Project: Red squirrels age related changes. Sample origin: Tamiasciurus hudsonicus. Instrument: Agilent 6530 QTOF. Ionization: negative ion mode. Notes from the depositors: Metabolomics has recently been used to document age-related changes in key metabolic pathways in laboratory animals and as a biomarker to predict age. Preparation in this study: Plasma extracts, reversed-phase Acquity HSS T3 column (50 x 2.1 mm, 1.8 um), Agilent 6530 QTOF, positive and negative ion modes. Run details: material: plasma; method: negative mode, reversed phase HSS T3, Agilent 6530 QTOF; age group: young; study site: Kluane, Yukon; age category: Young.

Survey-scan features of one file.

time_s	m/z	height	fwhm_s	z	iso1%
1261	132.868	1.6e3	17	-	-
1261	313.179	1.9e3	6	-	-
1262	101.935	2.1e3	54	-	-
1262	313.184	1.8e3	4	-	-
1262	134.865	1.6e3	19	-	-
1262	248.960	1.7e3	11	-	-
1263	136.892	1.4e3	42	-	-
1263	313.236	1.1e3	8	-	-
1263	128.950	1.3e3	17	-	-
1263	301.158	1.2e3	12	-	-
1264	537.380	1.4e3	4	1	41
1264	144.923	6.1e3	65	-	-
1264	134.893	3.3e3	120	-	-
1264	527.351	1.1e3	4	-	-
1265	242.945	2.2e3	68	-	-
1265	117.929	1.6e3	107	-	-
1265	145.928	1.5e3	65	-	-
1265	289.123	1.4e3	22	-	-
1265	310.930	1.0e3	20	-	-
1265	317.212	1.3e3	5	-	-
1265	861.552	1.2e3	22	-	-
1265	146.931	1.2e3	11	-	-
1265	523.327	1.2e3	6	-	-
1265	287.612	1.1e3	9	-	-
1266	134.865	1.4e3	3	-	-
1266	289.119	1.1e3	6	-	-
1266	377.259	2.0e3	2	-	-
1266	473.276	1.7e3	4	-	-
1267	379.250	5.7e3	3	1	27
1270	968.716	2.1e3	3	-	-
1270	968.602	1.2e3	2	-	-
1271	399.239	3.7e3	6	1	23
1273	610.305	1.3e3	5	1	49
1274	250.145	6.0e3	4	1	19
1274	385.203	1.4e3	4	1	29
1274	309.207	6.2e3	4	1	21
1275	477.323	2.0e3	3	-	-
1275	595.385	1.4e3	4	1	38
1275	136.893	1.3e3	5	-	-
1275	379.252	1.3e3	5	-	-
1276	593.370	2.6e3	6	1	43
1276	376.217	1.5e3	6	-	-
1276	379.248	1.3e3	4	-	-
1276	452.281	4.0e3	4	1	34
1276	488.257	3.3e3	4	-	-
1276	458.312	2.9e3	7	1	36
1276	609.363	1.4e3	5	-	-
1276	489.267	1.4e3	4	-	-
1276	697.383	9.9e2	6	1	57
1277	376.225	1.5e3	5	-	-
1277	162.839	1.5e3	32	-	-
1277	621.362	1.1e3	5	1	34
1277	490.260	1.1e3	3	-	-
1277	584.357	4.9e3	5	1	34
1277	351.229	2.3e3	4	-	-
1277	140.986	1.4e3	42	-	-
1278	333.203	1.6e3	3	-	-
1278	383.241	1.4e3	4	-	-
1278	307.189	1.6e3	4	-	-
1278	229.180	1.3e3	4	-	-
1279	190.927	1.1e3	27	-	-
1280	180.973	2.3e3	39	-	-
1280	289.123	1.2e3	16	-	-
1280	364.227	1.2e3	5	-	-
1281	415.316	1.2e3	5	1	26
1281	269.212	2.9e3	10	1	20
1281	425.246	1.5e3	4	1	29
1282	663.375	3.7e3	4	1	43
1282	482.289	1.1e3	4	-	-
1283	333.136	3.8e3	18	-	-
1283	329.233	1.3e3	4	-	-
1283	146.927	1.2e3	4	-	-
1284	405.265	1.4e3	5	1	25
1284	160.842	1.4e3	25	-	-
1284	485.259	3.0e3	18	-	-
1284	502.270	1.0e3	3	-	-
1285	512.300	4.9e3	4	1	32
1285	536.299	2.9e3	4	1	25
1286	269.213	1.8e3	5	-	-
1286	323.108	1.2e3	16	-	-
1286	205.841	1.0e3	8	-	-
1287	593.370	4.2e3	4	1	45
1287	323.112	1.1e3	5	-	-
1287	339.214	1.6e3	8	-	-
1288	363.216	1.1e3	3	-	-
1288	373.257	1.0e3	4	-	-
1288	496.304	1.6e3	4	1	46
1288	486.263	1.0e3	17	-	-
1288	280.620	1.0e3	10	-	-
1289	405.286	5.6e3	4	1	28
1289	501.265	4.2e3	3	1	39
1289	415.317	3.5e3	4	1	25
1289	288.620	3.0e3	37	-	-
1291	134.865	1.8e3	5	-	-
1291	221.946	1.7e3	31	-	-
1292	637.361	1.9e3	4	1	40
1292	451.308	1.0e3	7	-	-
1292	387.239	1.8e3	3	-	-
1293	276.161	2.9e3	4	-	-
1293	136.892	2.0e3	29	-	-
